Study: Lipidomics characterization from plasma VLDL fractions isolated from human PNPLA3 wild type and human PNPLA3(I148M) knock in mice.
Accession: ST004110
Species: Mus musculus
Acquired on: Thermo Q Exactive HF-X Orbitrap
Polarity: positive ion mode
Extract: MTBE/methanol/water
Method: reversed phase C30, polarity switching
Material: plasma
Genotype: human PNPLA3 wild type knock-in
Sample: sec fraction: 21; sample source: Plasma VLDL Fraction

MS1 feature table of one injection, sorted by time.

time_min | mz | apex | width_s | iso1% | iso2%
22.92 | 1022.1026 | 1.7e5 | 11 | - | -
22.92 | 518.2603 | 1.6e5 | 5 | - | -
22.94 | 222.1714 | 1.4e5 | 10 | - | -
22.94 | 357.1521 | 1.3e5 | 6 | - | -
22.95 | 374.3029 | 4.7e5 | 143 | - | -
22.95 | 343.2459 | 1.6e5 | 9 | - | -
22.95 | 440.3854 | 1.4e5 | 17 | - | -
22.95 | 378.3215 | 1.4e5 | 4 | - | -
22.95 | 275.1469 | 1.4e5 | 10 | - | -
22.95 | 499.4041 | 1.2e5 | 7 | - | -
22.95 | 322.2720 | 1.1e5 | 9 | - | -
22.97 | 359.1675 | 4.2e5 | 241 | - | -
22.97 | 383.3672 | 3.9e5 | 7 | - | -
22.97 | 477.4784 | 2.0e5 | 11 | - | -
22.97 | 496.3849 | 1.9e5 | 12 | - | -
22.97 | 740.7031 | 1.3e5 | 3 | - | -
22.98 | 1049.1305 | 1.8e5 | 39 | - | -
22.98 | 743.6782 | 1.7e5 | 28 | - | -
22.99 | 257.1245 | 4.3e5 | 153 | - | -
22.99 | 668.6180 | 2.7e5 | 46 | - | -
22.99 | 993.0683 | 2.6e5 | 92 | 80 | -
22.99 | 878.8552 | 2.3e5 | 7 | 65 | -
22.99 | 965.0366 | 1.8e5 | 37 | - | -
22.99 | 341.1571 | 1.8e5 | 52 | - | -
22.99 | 209.1649 | 1.6e5 | 24 | - | -
22.99 | 547.2892 | 1.6e5 | 10 | - | -
22.99 | 479.4060 | 1.3e5 | 4 | - | -
22.99 | 714.6599 | 1.2e5 | 6 | - | -
23.01 | 444.3238 | 2.3e5 | 144 | - | -
23.01 | 414.2699 | 1.7e5 | 4 | - | -
23.01 | 757.6933 | 1.5e5 | 18 | - | -
23.01 | 295.1515 | 1.4e5 | 12 | - | -
23.01 | 404.3315 | 1.3e5 | 12 | - | -
23.01 | 349.2348 | 1.3e5 | 5 | - | -
23.01 | 293.2088 | 1.3e5 | 9 | - | -
23.01 | 226.1550 | 1.1e5 | 13 | - | -
23.02 | 642.6202 | 4.5e5 | 5 | - | -
23.05 | 413.2662 | 4.8e5 | 146 | - | -
23.05 | 966.8855 | 4.4e5 | 6 | - | -
23.05 | 986.9110 | 4.2e5 | 7 | 80 | -
23.05 | 945.9044 | 2.1e5 | 4 | - | -
23.05 | 1154.1537 | 1.8e5 | 13 | - | -
23.05 | 430.3646 | 1.5e5 | 16 | - | -
23.05 | 273.1311 | 1.4e5 | 11 | - | -
23.05 | 225.2074 | 1.3e5 | 26 | - | -
23.07 | 967.8822 | 5.3e5 | 46 | - | -
23.07 | 350.2664 | 4.1e5 | 145 | - | -
23.07 | 204.1596 | 1.7e5 | 27 | - | -
23.07 | 393.2977 | 1.5e5 | 11 | - | -
23.07 | 339.1776 | 1.4e5 | 7 | - | -
23.08 | 288.1300 | 1.4e5 | 5 | - | -
23.08 | 310.1123 | 1.4e5 | 11 | - | -
23.08 | 335.2189 | 1.4e5 | 10 | - | -
23.08 | 211.1442 | 1.3e5 | 9 | - | -
23.10 | 340.3324 | 2.2e5 | 18 | - | -
23.10 | 255.2180 | 1.7e5 | 25 | - | -
23.10 | 974.9125 | 1.6e5 | 6 | - | -
23.10 | 215.1390 | 1.5e5 | 8 | - | -
23.10 | 327.3005 | 1.3e5 | 24 | - | -
23.11 | 659.6045 | 2.7e5 | 148 | - | -
23.11 | 409.1984 | 2.5e5 | 143 | - | -
23.11 | 876.8015 | 2.3e5 | 29 | - | -
23.11 | 321.2644 | 1.8e5 | 17 | - | -
23.11 | 686.4399 | 1.8e5 | 12 | - | -
23.11 | 291.2539 | 1.7e5 | 75 | - | -
23.11 | 216.1458 | 1.5e5 | 8 | - | -
23.11 | 208.1697 | 1.4e5 | 10 | - | -
23.13 | 960.8958 | 4.7e5 | 8 | - | -
23.13 | 440.3138 | 1.9e5 | 11 | - | -
23.13 | 852.8388 | 1.9e5 | 4 | - | -
23.13 | 278.2690 | 1.8e5 | 46 | - | -
23.13 | 311.1827 | 1.7e5 | 33 | - | -
23.13 | 970.9145 | 1.6e5 | 6 | - | -
23.13 | 421.3649 | 1.5e5 | 25 | - | -
23.13 | 801.4948 | 1.4e5 | 11 | - | -
23.13 | 250.1295 | 1.4e5 | 8 | - | -
23.13 | 341.1933 | 1.2e5 | 11 | - | -
23.14 | 376.3186 | 5.4e5 | 146 | - | -
23.14 | 304.1212 | 2.4e5 | 40 | - | -
23.14 | 483.2722 | 2.3e5 | 95 | - | -
23.14 | 263.0816 | 2.3e5 | 118 | - | -
23.14 | 220.1058 | 2.2e5 | 143 | - | -
23.14 | 969.8944 | 2.0e5 | 13 | - | -
23.14 | 283.1875 | 1.9e5 | 13 | - | -
23.14 | 414.2698 | 1.6e5 | 7 | - | -
23.14 | 549.4821 | 1.3e5 | 5 | - | -
23.14 | 368.3158 | 1.3e5 | 9 | - | -
23.16 | 744.6746 | 2.2e5 | 37 | - | -
23.16 | 432.2808 | 1.9e5 | 44 | - | -
23.16 | 420.3321 | 1.7e5 | 11 | - | -
23.16 | 258.1562 | 1.6e5 | 25 | - | -
23.17 | 619.6012 | 1.8e5 | 10 | - | -
23.17 | 365.1923 | 1.7e5 | 33 | - | -
23.17 | 252.1452 | 1.4e5 | 4 | - | -
23.18 | 278.1602 | 1.7e5 | 27 | - | -
23.18 | 337.1603 | 1.6e5 | 7 | - | -
23.18 | 217.1199 | 1.4e5 | 35 | - | -
23.18 | 249.1332 | 1.3e5 | 16 | - | -
23.20 | 288.2534 | 1.8e5 | 19 | - | -
23.20 | 323.1826 | 1.6e5 | 18 | - | -
23.20 | 322.2721 | 1.5e5 | 11 | - | -
23.20 | 272.1857 | 1.3e5 | 5 | - | -
23.20 | 476.3073 | 1.3e5 | 9 | - | -
23.21 | 331.1125 | 4.7e5 | 215 | - | -
23.21 | 963.9087 | 4.2e5 | 48 | - | -
23.21 | 814.7152 | 2.5e5 | 137 | - | -
23.21 | 235.1177 | 1.5e5 | 16 | - | -
23.21 | 496.3851 | 1.4e5 | 16 | - | -
23.23 | 215.0792 | 5.1e5 | 146 | - | -
23.23 | 227.1002 | 3.8e5 | 148 | - | -
23.23 | 765.7200 | 1.9e5 | 74 | - | -
23.23 | 522.5087 | 1.7e5 | 9 | - | -
23.23 | 357.1520 | 1.5e5 | 13 | - | -
23.23 | 293.1722 | 1.4e5 | 10 | - | -
23.23 | 293.1970 | 1.4e5 | 10 | - | -
23.24 | 948.8967 | 2.7e5 | 11 | 66 | -
23.24 | 686.4398 | 2.3e5 | 40 | - | -
23.24 | 212.1588 | 1.6e5 | 5 | - | -
23.24 | 329.2447 | 1.4e5 | 14 | - | -
23.24 | 430.3644 | 1.4e5 | 6 | - | -
23.24 | 294.9518 | 1.2e5 | 7 | - | -
23.26 | 897.8256 | 2.9e5 | 7 | 64 | -
23.26 | 563.5342 | 1.4e5 | 5 | - | -
23.26 | 381.3403 | 1.3e5 | 12 | - | -
23.27 | 222.1349 | 1.7e5 | 16 | - | -
23.27 | 251.1253 | 1.5e5 | 10 | - | -
23.27 | 240.1530 | 1.5e5 | 9 | - | -
23.27 | 279.1575 | 1.5e5 | 25 | - | -
23.27 | 216.1458 | 1.2e5 | 7 | - | -
23.29 | 275.1467 | 1.6e5 | 10 | - | -
23.29 | 354.2850 | 1.3e5 | 8 | - | -
23.30 | 551.2409 | 3.2e5 | 144 | - | -
23.30 | 283.1876 | 1.8e5 | 6 | - | -
23.32 | 1098.0900 | 2.7e5 | 187 | - | -
23.32 | 369.2612 | 1.7e5 | 9 | - | -
23.32 | 224.8514 | 1.5e5 | 33 | - | -
23.32 | 429.3188 | 1.4e5 | 8 | - | -
23.33 | 376.3957 | 2.0e5 | 4 | - | -
23.33 | 255.2180 | 1.8e5 | 4 | - | -
23.33 | 669.6285 | 1.7e5 | 20 | - | -
23.34 | 370.3547 | 1.7e5 | 4 | - | -
23.34 | 252.1086 | 1.5e5 | 6 | - | -
23.36 | 969.8912 | 1.8e5 | 10 | - | -
23.36 | 309.1536 | 1.7e5 | 25 | - | -
23.36 | 240.1454 | 1.6e5 | 21 | - | -
23.36 | 293.1722 | 1.4e5 | 11 | - | -
23.36 | 238.1914 | 1.3e5 | 4 | - | -
23.36 | 245.1361 | 1.1e5 | 8 | - | -
23.37 | 378.3210 | 1.7e5 | 25 | - | -
23.37 | 332.1489 | 1.6e5 | 36 | - | -
23.37 | 1022.1026 | 1.6e5 | 25 | - | -
23.37 | 453.3982 | 1.6e5 | 18 | - | -
23.39 | 871.8096 | 2.5e5 | 6 | - | -
23.39 | 593.5880 | 2.5e5 | 4 | - | -
23.39 | 331.2093 | 2.1e5 | 31 | - | -
23.39 | 327.1778 | 1.8e5 | 44 | - | -
23.39 | 286.1342 | 1.7e5 | 18 | - | -
23.39 | 923.8853 | 1.7e5 | 5 | - | -
23.39 | 453.3254 | 1.7e5 | 114 | - | -
23.39 | 408.3324 | 1.7e5 | 81 | - | -
23.39 | 285.1922 | 1.3e5 | 11 | - | -
23.39 | 325.2600 | 1.3e5 | 18 | - | -
23.40 | 477.4784 | 1.6e5 | 12 | - | -
23.40 | 295.1514 | 1.3e5 | 16 | - | -
23.40 | 499.4039 | 1.2e5 | 7 | - | -
23.42 | 571.4616 | 1.8e5 | 53 | - | -
23.42 | 222.1714 | 1.6e5 | 18 | - | -
23.42 | 273.1313 | 1.4e5 | 15 | - | -
23.43 | 547.2891 | 1.9e5 | 54 | - | -
23.45 | 265.1269 | 2.7e5 | 145 | - | -
23.45 | 276.1568 | 1.4e5 | 11 | - | -
23.46 | 685.4364 | 4.2e5 | 91 | - | -
23.46 | 361.2330 | 1.6e5 | 17 | - | -
23.46 | 1155.1559 | 1.3e5 | 7 | - | -
23.48 | 375.3072 | 1.4e5 | 8 | - | -
23.48 | 249.0960 | 1.4e5 | 10 | - | -
23.49 | 419.3153 | 1.6e5 | 29 | - | -
23.49 | 320.1465 | 1.5e5 | 5 | - | -
23.49 | 224.1501 | 1.5e5 | 8 | - | -
23.49 | 600.4689 | 1.3e5 | 21 | - | -
23.49 | 674.6200 | 1.2e5 | 6 | - | -
23.51 | 962.9115 | 2.8e5 | 11 | - | -
23.51 | 339.2139 | 1.7e5 | 5 | - | -
23.51 | 335.2189 | 1.6e5 | 43 | - | -
23.51 | 666.6026 | 1.5e5 | 5 | - | -
23.51 | 341.1936 | 1.3e5 | 7 | - | -
23.51 | 270.1560 | 1.2e5 | 6 | - | -
23.52 | 327.3007 | 1.4e5 | 14 | - | -
23.53 | 219.1451 | 3.1e5 | 242 | - | -
23.53 | 311.1828 | 1.6e5 | 14 | - | -
23.53 | 414.2698 | 1.4e5 | 8 | - | -
23.53 | 232.1656 | 1.4e5 | 13 | - | -
23.55 | 238.1915 | 1.7e5 | 12 | - | -
23.55 | 801.4949 | 1.3e5 | 7 | - | -
23.56 | 760.6661 | 5.2e5 | 144 | - | -
23.56 | 263.1116 | 1.6e5 | 32 | - | -
23.56 | 263.2230 | 1.4e5 | 8 | - | -
23.56 | 214.2166 | 1.3e5 | 9 | - | -
23.56 | 477.4785 | 1.2e5 | 5 | - | -
23.56 | 211.1442 | 1.2e5 | 7 | - | -
